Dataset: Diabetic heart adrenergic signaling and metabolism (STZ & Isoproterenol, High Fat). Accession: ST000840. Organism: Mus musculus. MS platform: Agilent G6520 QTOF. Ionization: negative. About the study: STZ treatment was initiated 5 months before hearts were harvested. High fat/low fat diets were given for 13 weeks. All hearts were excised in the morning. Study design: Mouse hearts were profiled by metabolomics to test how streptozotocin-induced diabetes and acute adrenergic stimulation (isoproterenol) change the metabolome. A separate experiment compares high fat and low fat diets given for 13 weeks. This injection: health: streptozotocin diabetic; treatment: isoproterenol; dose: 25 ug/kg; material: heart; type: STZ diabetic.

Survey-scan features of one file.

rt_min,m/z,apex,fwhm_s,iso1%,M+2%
27.09,637.303,6.6e3,11,40,19
27.12,567.264,5.5e3,11,35,12
27.24,265.133,1.0e4,8,16,10
27.25,643.293,1.5e4,11,36,14
27.25,519.087,9.6e3,22,-,-
27.25,521.086,5.1e3,20,-,-
27.32,465.108,8.9e3,15,41,21
27.34,619.293,1.7e4,13,33,-
27.37,279.218,1.9e4,16,20,-
27.37,421.208,1.3e4,8,25,12
27.42,325.168,5.2e3,9,24,-
27.47,441.113,7.4e4,15,30,43
27.47,405.137,5.6e4,16,34,13
27.49,255.219,2.5e4,11,18,2
27.49,281.234,8.5e3,24,21,-
27.59,595.294,5.7e3,15,40,12
27.69,621.308,1.3e4,16,36,14
27.78,283.249,1.6e4,20,21,-
27.83,763.480,1.1e4,79,-,-
27.83,971.469,4.9e3,26,-,-
27.85,515.130,6.6e3,17,44,53
27.88,762.477,2.2e4,80,-,-
27.95,788.492,1.9e4,95,-,-
28.07,789.495,9.9e3,94,-,-
28.13,923.470,7.2e3,30,55,19
28.13,790.487,6.1e3,62,-,-
28.25,774.504,1.1e4,81,-,-
28.30,892.571,8.0e3,142,-,-
28.35,895.556,8.8e3,143,-,-
28.41,331.250,4.9e3,65,-,-
28.45,635.182,4.1e4,28,47,53
28.45,599.206,1.5e4,23,48,26
28.46,894.553,1.6e4,148,-,-
28.51,773.501,2.1e4,81,-,-
28.53,909.514,1.5e5,46,-,-
28.58,910.518,8.3e4,47,33,-
29.21,912.529,7.5e3,109,-,-
29.29,885.515,3.3e5,90,50,15
29.92,829.251,5.0e3,69,69,67
29.94,793.276,5.3e3,44,72,36
30.14,738.477,6.0e3,89,-,-
30.19,834.496,8.3e4,78,53,-
30.26,836.503,1.3e4,79,-,-
30.70,746.483,7.0e4,89,49,-
30.74,765.496,5.7e3,81,-,-
30.85,764.493,1.1e4,80,-,-
31.07,794.523,6.9e3,146,51,-
31.07,714.479,5.5e3,49,53,-
31.12,772.498,4.9e4,67,50,-
31.25,774.504,7.6e3,82,-,-
31.28,740.492,4.9e3,43,46,15
31.43,776.496,1.0e4,47,-,-
31.50,777.497,5.0e3,44,-,-
31.55,861.516,2.1e4,101,51,19
31.60,723.481,8.0e3,54,-,-
31.60,869.573,7.2e3,107,-,-
31.66,870.553,2.4e4,108,-,-
31.66,722.482,1.3e4,45,-,-
31.70,868.570,1.2e4,105,-,-
31.76,871.555,1.3e4,104,36,-
31.83,749.496,1.2e4,63,-,-
31.88,748.497,1.7e4,58,-,-
32.15,775.515,5.4e3,144,-,-
32.31,844.549,1.5e4,118,-,-
32.43,821.535,6.4e3,109,-,-
32.43,725.485,5.8e3,72,-,-
32.46,845.552,7.9e3,117,-,-
32.49,847.553,1.2e4,73,-,-
32.49,822.529,5.6e3,69,43,17
32.54,820.533,1.2e4,132,-,-
32.54,760.496,8.7e3,66,-,-
32.56,846.551,2.3e4,75,-,-
32.87,887.529,2.1e4,65,52,-
33.32,811.500,7.2e3,95,-,-
33.44,810.497,1.4e4,91,-,-
